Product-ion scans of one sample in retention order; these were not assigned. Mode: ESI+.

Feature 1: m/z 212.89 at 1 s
[82.96,19%]
[86.06,21%]
[92.86,18%]
[95.15,23%]
[118.95,21%]
[129.22,18%]
[139.09,17%]
[153.17,25%]
[169.23,31%]
[173.05,27%]
[177.15,94%]
[181.05,43%]
[185.08,38%]
[189.75,28%]
[193.06,16%]
[194.45,100%]
[195.24,80%]
[209.63,31%]

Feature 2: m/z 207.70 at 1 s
[105.11,16%]
[122.96,17%]
[137.14,12%]
[146.12,21%]
[146.99,15%]
[148.18,60%]
[149.27,26%]
[150.98,16%]
[151.97,30%]
[161.19,27%]
[178.79,78%]
[179.95,25%]
[181.91,15%]
[184.90,65%]
[189.22,100%]
[190.12,23%]
[195.83,22%]
[202.35,30%]

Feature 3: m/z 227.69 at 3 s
[88.01,11%]
[94.92,57%]
[97.13,21%]
[102.15,18%]
[109.16,21%]
[121.19,19%]
[134.98,24%]
[149.17,14%]
[158.84,20%]
[185.33,16%]
[186.17,52%]
[195.12,17%]
[198.95,12%]
[204.92,33%]
[209.23,100%]
[217.49,14%]
[222.90,11%]
[227.72,25%]

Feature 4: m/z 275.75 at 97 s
[149.24,17%]
[155.96,12%]
[158.96,15%]
[188.01,100%]
[188.86,33%]
[191.07,26%]
[201.21,14%]
[217.07,47%]
[222.69,13%]
[229.04,20%]
[229.79,19%]
[243.18,29%]
[246.88,81%]
[252.53,20%]
[255.22,34%]
[263.48,28%]
[270.22,44%]
[274.17,16%]

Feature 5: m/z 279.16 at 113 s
[149.01,20%]
[204.09,12%]
[204.78,100%]

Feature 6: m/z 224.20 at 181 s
[79.03,11%]
[81.00,28%]
[91.06,16%]
[96.95,71%]
[113.94,30%]
[115.75,17%]
[125.07,98%]
[128.16,11%]
[140.02,18%]
[142.94,16%]
[145.20,15%]
[163.15,14%]
[168.06,13%]
[179.96,13%]
[182.08,14%]
[200.76,100%]
[206.08,16%]
[206.90,14%]

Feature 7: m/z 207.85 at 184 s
[83.01,11%]
[96.84,18%]
[105.03,71%]
[110.34,14%]
[128.78,7%]
[133.74,7%]
[137.90,15%]
[148.14,89%]
[151.96,80%]
[164.06,45%]
[165.98,12%]
[179.98,16%]
[184.84,100%]
[187.90,30%]
[189.58,24%]
[190.48,39%]
[191.27,13%]
[192.22,15%]

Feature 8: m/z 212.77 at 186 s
[70.27,22%]
[81.05,22%]
[94.80,21%]
[112.02,27%]
[124.95,33%]
[140.74,28%]
[143.22,47%]
[151.06,65%]
[153.02,32%]
[155.76,75%]
[157.04,23%]
[166.10,28%]
[180.52,100%]
[181.19,35%]
[184.65,49%]
[194.21,68%]
[195.15,82%]
[202.78,27%]

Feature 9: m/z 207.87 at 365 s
[90.81,18%]
[104.92,35%]
[108.86,14%]
[121.10,36%]
[130.99,17%]
[134.00,31%]
[145.29,31%]
[148.17,100%]
[151.75,73%]
[154.80,13%]
[162.92,16%]
[166.06,40%]
[179.78,85%]
[184.92,42%]
[189.58,49%]
[190.42,61%]
[202.38,16%]
[202.99,39%]

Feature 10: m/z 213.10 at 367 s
[73.12,13%]
[81.13,14%]
[83.10,26%]
[95.08,26%]
[129.24,22%]
[134.86,19%]
[137.09,27%]
[138.98,47%]
[148.86,13%]
[157.29,30%]
[169.13,13%]
[171.23,17%]
[173.03,25%]
[177.02,100%]
[184.88,37%]
[187.14,34%]
[195.12,89%]
[198.92,41%]

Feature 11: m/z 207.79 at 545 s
[83.08,9%]
[104.85,48%]
[107.17,47%]
[110.89,15%]
[122.16,25%]
[124.18,22%]
[134.97,15%]
[137.05,13%]
[148.12,58%]
[149.33,16%]
[150.19,10%]
[151.99,31%]
[178.12,29%]
[180.07,39%]
[185.02,100%]
[189.25,31%]
[190.03,22%]
[202.79,19%]

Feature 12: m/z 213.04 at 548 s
[80.94,21%]
[108.92,6%]
[117.15,6%]
[121.08,28%]
[133.19,6%]
[134.91,14%]
[142.79,9%]
[148.58,5%]
[152.92,12%]
[157.13,24%]
[170.73,12%]
[177.20,37%]
[183.16,9%]
[185.86,22%]
[195.08,100%]
[200.92,5%]
[209.59,12%]
[213.18,14%]

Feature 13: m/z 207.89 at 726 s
[85.89,9%]
[90.02,6%]
[98.01,8%]
[104.89,8%]
[122.12,21%]
[133.89,31%]
[137.05,22%]
[145.13,7%]
[146.20,58%]
[147.98,100%]
[149.11,10%]
[152.00,54%]
[152.77,10%]
[162.26,17%]
[179.97,16%]
[184.97,64%]
[190.24,75%]
[192.43,12%]

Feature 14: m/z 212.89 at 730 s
[82.71,38%]
[93.04,18%]
[94.73,39%]
[121.17,9%]
[123.06,22%]
[134.82,9%]
[139.75,11%]
[153.48,15%]
[155.21,10%]
[156.89,36%]
[171.16,47%]
[177.18,36%]
[177.85,14%]
[194.27,11%]
[195.08,100%]
[204.02,30%]
[209.53,38%]
[212.62,10%]

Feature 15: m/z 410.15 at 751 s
[136.99,5%]
[145.17,2%]
[178.13,4%]
[179.14,2%]
[192.14,9%]
[206.24,5%]
[224.27,4%]
[227.04,4%]
[250.17,18%]
[261.20,3%]
[262.18,3%]
[263.08,4%]
[342.36,5%]
[358.19,6%]
[360.33,4%]
[374.31,32%]
[376.34,16%]
[392.21,100%]

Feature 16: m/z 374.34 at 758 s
[204.18,6%]
[216.19,6%]
[220.07,17%]
[230.14,4%]
[234.21,7%]
[242.02,11%]
[256.18,5%]
[260.27,5%]
[272.27,10%]
[274.08,7%]
[282.11,7%]
[290.18,4%]
[324.21,45%]
[325.27,7%]
[342.18,100%]
[343.36,12%]
[356.25,33%]
[357.30,6%]

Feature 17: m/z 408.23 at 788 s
[137.04,4%]
[139.91,4%]
[166.13,17%]
[179.18,5%]
[180.05,6%]
[180.92,6%]
[193.96,8%]
[250.17,9%]
[264.29,5%]
[277.68,9%]
[278.29,100%]
[292.25,4%]
[340.37,4%]
[358.17,8%]
[360.19,12%]
[372.31,4%]
[376.32,17%]
[390.23,35%]

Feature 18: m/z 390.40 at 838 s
[137.02,8%]
[157.13,9%]
[161.09,9%]
[175.06,10%]
[191.08,7%]
[192.21,7%]
[197.11,7%]
[207.04,8%]
[225.12,11%]
[234.07,13%]
[259.21,11%]
[276.93,7%]
[288.14,8%]
[340.20,43%]
[358.23,25%]
[359.22,7%]
[372.15,100%]
[373.28,12%]

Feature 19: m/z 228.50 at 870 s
[69.98,18%]
[71.04,4%]
[84.99,3%]
[87.96,100%]
[89.04,5%]
[102.05,26%]
[150.92,9%]
[171.88,2%]
[183.99,3%]
[210.40,2%]
[228.17,18%]

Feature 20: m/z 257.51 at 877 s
[86.06,5%]
[87.87,100%]
[88.98,45%]
[102.03,22%]
[103.21,9%]
[126.76,3%]
[141.04,2%]
[195.26,3%]
[213.30,9%]
[223.45,3%]
[228.88,4%]
[230.16,2%]
[239.04,7%]
[241.20,3%]
[257.19,16%]

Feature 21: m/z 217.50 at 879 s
[80.90,83%]
[95.10,19%]
[110.94,27%]
[111.89,24%]
[121.15,20%]
[129.96,100%]
[147.09,36%]
[155.08,64%]
[160.92,33%]
[171.14,30%]
[172.55,20%]
[173.18,39%]
[175.08,26%]
[188.98,24%]
[189.98,65%]
[199.14,28%]
[202.98,92%]
[212.75,37%]

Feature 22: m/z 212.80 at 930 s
[80.97,12%]
[82.93,21%]
[101.25,5%]
[107.24,12%]
[108.96,11%]
[111.28,7%]
[119.11,9%]
[124.86,14%]
[142.99,12%]
[158.91,5%]
[168.11,11%]
[169.20,6%]
[171.23,9%]
[177.24,34%]
[184.08,7%]
[186.68,8%]
[195.08,100%]
[196.06,9%]

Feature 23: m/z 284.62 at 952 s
[84.98,4%]
[87.95,100%]
[88.95,4%]
[102.02,24%]
[159.02,3%]
[213.29,3%]
[217.13,4%]
[223.14,4%]
[239.05,5%]
[240.22,30%]
[247.26,3%]
[252.05,3%]
[266.20,3%]
[275.55,4%]
[284.31,9%]

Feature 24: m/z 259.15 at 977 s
[88.08,1%]
[129.12,1%]
[133.15,2%]
[137.00,2%]
[140.98,1%]
[151.22,1%]
[173.20,2%]
[173.98,2%]
[185.15,9%]
[189.35,5%]
[198.61,3%]
[202.47,12%]
[203.25,11%]
[213.31,1%]
[231.38,5%]
[241.20,14%]
[258.88,100%]

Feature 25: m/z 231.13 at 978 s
[113.20,17%]
[146.49,26%]
[151.74,22%]
[161.22,60%]
[163.10,77%]
[171.59,24%]
[172.69,19%]
[177.10,20%]
[181.86,32%]
[195.13,100%]
[202.25,26%]
[203.22,32%]
[204.01,19%]
[213.23,85%]
[216.57,61%]
[221.07,23%]
[224.24,34%]
[225.78,21%]

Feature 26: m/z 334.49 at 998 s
[104.99,5%]
[117.02,6%]
[119.01,4%]
[125.04,2%]
[131.03,10%]
[137.08,3%]
[138.96,12%]
[140.09,6%]
[145.01,18%]
[159.05,6%]
[164.99,4%]
[179.19,3%]
[187.07,8%]
[221.15,45%]
[222.26,4%]
[302.24,100%]
[303.36,12%]

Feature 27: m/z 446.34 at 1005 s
[188.00,11%]
[189.13,3%]
[202.24,3%]
[267.45,5%]
[268.19,6%]
[270.23,3%]
[282.28,4%]
[284.37,4%]
[336.19,60%]
[337.31,14%]
[338.34,3%]
[352.24,23%]
[353.36,5%]
[366.24,100%]
[367.21,26%]
[414.30,3%]
[416.22,23%]
[417.26,5%]

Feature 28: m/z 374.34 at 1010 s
[125.06,3%]
[134.92,6%]
[136.96,100%]
[145.10,3%]
[158.95,4%]
[161.07,18%]
[167.14,4%]
[179.10,3%]
[181.20,3%]
[185.17,3%]
[193.15,9%]
[199.13,3%]
[209.06,4%]
[227.05,8%]
[261.11,20%]
[274.11,2%]
[332.27,2%]
[342.16,45%]

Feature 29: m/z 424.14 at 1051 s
[178.08,8%]
[194.07,2%]
[203.97,2%]
[206.07,2%]
[222.13,32%]
[236.06,2%]
[248.17,3%]
[294.21,3%]
[297.17,3%]
[307.25,2%]
[309.09,16%]
[311.22,2%]
[340.15,3%]
[343.10,100%]
[374.10,2%]
[390.28,7%]

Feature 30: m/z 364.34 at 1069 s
[129.13,7%]
[133.22,7%]
[140.98,8%]
[142.05,9%]
[156.99,8%]
[158.21,8%]
[171.05,11%]
[172.30,9%]
[213.26,7%]
[215.40,7%]
[248.91,9%]
[250.45,9%]
[251.21,8%]
[279.29,8%]
[280.27,10%]
[330.23,12%]
[331.25,17%]
[332.22,100%]

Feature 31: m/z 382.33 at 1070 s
[190.22,14%]
[191.02,14%]
[232.02,4%]
[270.37,23%]
[293.25,11%]
[301.12,100%]

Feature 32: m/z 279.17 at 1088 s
[80.90,9%]
[106.88,13%]
[130.17,39%]
[148.98,40%]
[150.86,7%]
[160.05,8%]
[166.92,9%]
[178.88,5%]
[195.17,10%]
[201.13,29%]
[203.12,32%]
[204.72,100%]
[209.05,5%]
[233.13,11%]
[243.21,5%]
[245.07,4%]
[247.11,19%]
[271.36,6%]

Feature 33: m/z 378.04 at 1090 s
[133.07,16%]
[145.14,16%]
[158.00,13%]
[159.07,21%]
[171.24,20%]
[185.19,15%]
[201.37,13%]
[213.19,65%]
[247.18,92%]
[264.00,38%]
[265.36,13%]
[279.30,14%]
[296.22,19%]
[312.33,14%]
[320.32,16%]
[345.66,47%]
[346.39,100%]
[360.11,15%]

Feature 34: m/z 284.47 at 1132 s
[87.93,100%]
[89.03,4%]
[101.96,30%]
[240.33,8%]
[284.44,13%]

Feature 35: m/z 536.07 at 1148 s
[296.94,2%]
[297.96,13%]
[298.72,52%]
[502.18,4%]
[502.79,64%]
[518.71,100%]

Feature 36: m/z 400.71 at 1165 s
[145.03,9%]
[165.29,9%]
[166.14,40%]
[167.13,9%]
[171.12,12%]
[180.16,20%]
[195.10,9%]
[213.14,9%]
[278.17,37%]
[279.18,9%]
[296.28,13%]
[300.24,9%]
[316.24,21%]
[368.25,100%]
[369.39,20%]
[374.17,11%]
[390.24,11%]
[392.41,18%]

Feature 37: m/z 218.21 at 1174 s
[82.90,6%]
[93.29,6%]
[104.71,3%]
[115.57,23%]
[116.26,10%]
[125.06,9%]
[125.86,8%]
[129.94,38%]
[133.06,4%]
[136.24,4%]
[150.83,4%]
[156.02,8%]
[172.10,100%]
[176.89,3%]
[190.15,29%]
[200.16,10%]
[203.09,18%]
[208.95,3%]

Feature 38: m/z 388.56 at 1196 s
[119.11,6%]
[131.04,11%]
[133.10,8%]
[139.06,8%]
[144.88,18%]
[147.20,7%]
[159.16,10%]
[171.10,11%]
[173.20,7%]
[179.09,6%]
[185.12,13%]
[199.08,13%]
[240.99,6%]
[247.26,6%]
[275.28,22%]
[304.18,10%]
[356.30,100%]
[357.25,21%]

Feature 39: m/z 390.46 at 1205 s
[129.07,6%]
[131.06,11%]
[133.07,7%]
[139.07,9%]
[141.02,7%]
[145.05,14%]
[147.13,7%]
[159.12,8%]
[171.17,9%]
[173.22,9%]
[199.14,13%]
[235.27,7%]
[276.49,12%]
[277.21,25%]
[306.32,6%]
[357.45,9%]
[358.25,100%]
[359.27,10%]

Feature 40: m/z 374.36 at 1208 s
[158.96,2%]
[161.16,2%]
[206.04,44%]
[208.19,8%]
[209.22,2%]
[218.11,5%]
[220.20,7%]
[232.18,2%]
[242.32,3%]
[248.19,3%]
[272.25,5%]
[282.25,2%]
[290.29,20%]
[312.47,3%]
[324.25,84%]
[341.66,4%]
[342.26,69%]
[356.26,100%]

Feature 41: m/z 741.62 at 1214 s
[334.34,2%]
[380.29,100%]
[381.30,17%]
[398.27,3%]
[439.34,24%]
[440.38,6%]

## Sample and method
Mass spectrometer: LTQ Advantage Max spectrometer
Method: LTQ Advantage Max
Run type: standard
Title: Cyanobacteria, secondary metabolites
